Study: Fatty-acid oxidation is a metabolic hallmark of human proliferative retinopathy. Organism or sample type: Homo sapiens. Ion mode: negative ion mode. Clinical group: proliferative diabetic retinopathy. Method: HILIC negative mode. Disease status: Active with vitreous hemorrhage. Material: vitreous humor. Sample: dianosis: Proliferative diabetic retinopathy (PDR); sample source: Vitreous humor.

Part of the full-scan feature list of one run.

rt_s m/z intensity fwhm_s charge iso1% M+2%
237 263.104 3.7e5 2 - - -
237 177.023 3.4e5 2 - - -
237 163.061 3.4e5 2 - - -
237 202.072 2.9e5 2 - - -
237 303.072 2.9e5 2 - - -
237 345.156 2.6e5 2 - - -
237 210.088 1.8e5 2 - - -
237 376.911 1.7e5 2 - - -
237 209.057 1.1e6 2 1 9 -
237 205.017 1.1e6 2 - - -
237 468.327 9.9e5 3 1 27 -
237 203.020 8.0e5 3 - - -
237 258.997 7.0e5 4 - - -
237 316.956 4.3e5 2 - - -
237 335.079 4.2e5 3 - - -
237 74.025 3.9e5 3 - - -
237 204.088 3.6e5 2 - - -
237 250.041 3.2e5 1 - - -
237 164.836 2.7e5 2 - - -
237 274.052 2.4e5 1 - - -
237 446.671 2.2e5 3 - - -
237 136.877 2.2e5 1 - - -
237 388.713 2.1e5 3 - - -
237 324.853 1.9e5 2 - - -
238 145.014 9.2e5 2 - - -
238 197.808 9.1e5 4 - - -
238 326.760 8.1e5 4 - - -
238 328.757 7.6e5 4 - - -
238 204.942 7.1e5 3 - - -
238 254.080 6.9e5 2 - - -
238 134.061 6.4e5 2 - - -
238 71.014 5.5e5 3 - - -
238 255.822 3.3e5 2 - - -
238 190.072 3.0e5 5 - - -
238 500.636 2.8e5 2 - - -
238 168.030 2.1e5 1 - - -
238 138.875 2.1e5 2 - - -
238 562.590 2.0e5 2 - - -
238 256.077 2.0e5 2 - - -
238 260.994 1.8e5 3 - - -
238 309.119 1.7e5 4 - - -
238 212.002 7.9e5 5 - - -
238 272.795 7.4e5 8 - - -
238 125.001 3.8e5 2 - - -
238 444.674 3.8e5 4 - - -
238 502.633 3.2e5 2 - - -
238 224.948 2.6e5 3 - - -
238 504.630 2.3e5 2 - - -
238 560.593 2.1e5 1 - - -
238 148.991 6.0e5 1 - - -
238 193.018 4.3e5 2 - - -
238 117.056 4.1e5 4 - - -
238 324.763 5.3e5 3 - - -
238 384.719 4.1e5 3 - - -
238 442.677 2.9e5 3 - - -
238 382.722 2.9e5 1 - - -
239 208.845 1.7e6 12 - - -
239 174.017 4.1e5 4 - - -
239 330.754 3.6e5 3 - - -
239 88.040 2.5e5 4 - - -
239 666.980 2.0e5 1 - - -
239 161.046 2.0e5 6 - - -
239 235.028 1.6e6 2 - - -
239 129.019 1.5e6 3 - - -
239 147.030 3.4e5 4 - - -
239 158.046 3.3e5 2 - - -
239 214.836 2.4e5 11 - - -
239 214.082 2.1e5 3 - - -
239 264.942 1.9e5 2 - - -
239 85.362 1.6e5 3 - - -
239 195.033 1.0e6 5 - - -
239 150.023 8.3e5 4 - - -
240 146.046 1.4e6 3 - - -
240 82.030 1.3e6 4 - - -
240 212.839 9.9e5 12 - - -
240 386.716 3.5e5 4 - - -
240 415.074 3.2e5 2 - - -
240 262.060 2.5e5 2 - - -
240 309.082 2.1e5 2 - - -
240 99.009 2.8e5 3 - - -
240 83.014 2.8e5 4 - - -
240 100.040 2.3e5 1 - - -
240 377.968 2.1e5 2 - - -
240 263.846 1.7e5 4 - - -
240 340.923 1.6e5 2 - - -
240 227.968 4.6e5 3 1 13 -
240 270.976 4.5e5 5 - - -
240 207.051 4.0e5 4 - - -
240 228.965 3.4e5 4 - - -
240 155.002 2.1e5 4 - - -
240 216.036 2.0e5 1 - - -
240 206.935 1.9e5 2 - - -
240 192.998 1.6e5 2 - - -
240 251.023 1.5e5 2 - - -
240 231.099 1.5e5 2 - - -
240 325.042 1.5e5 2 - - -
240 318.962 5.6e5 4 - - -
240 111.009 2.5e5 3 - - -
240 322.957 2.2e5 3 - - -
240 115.021 1.9e5 2 - - -
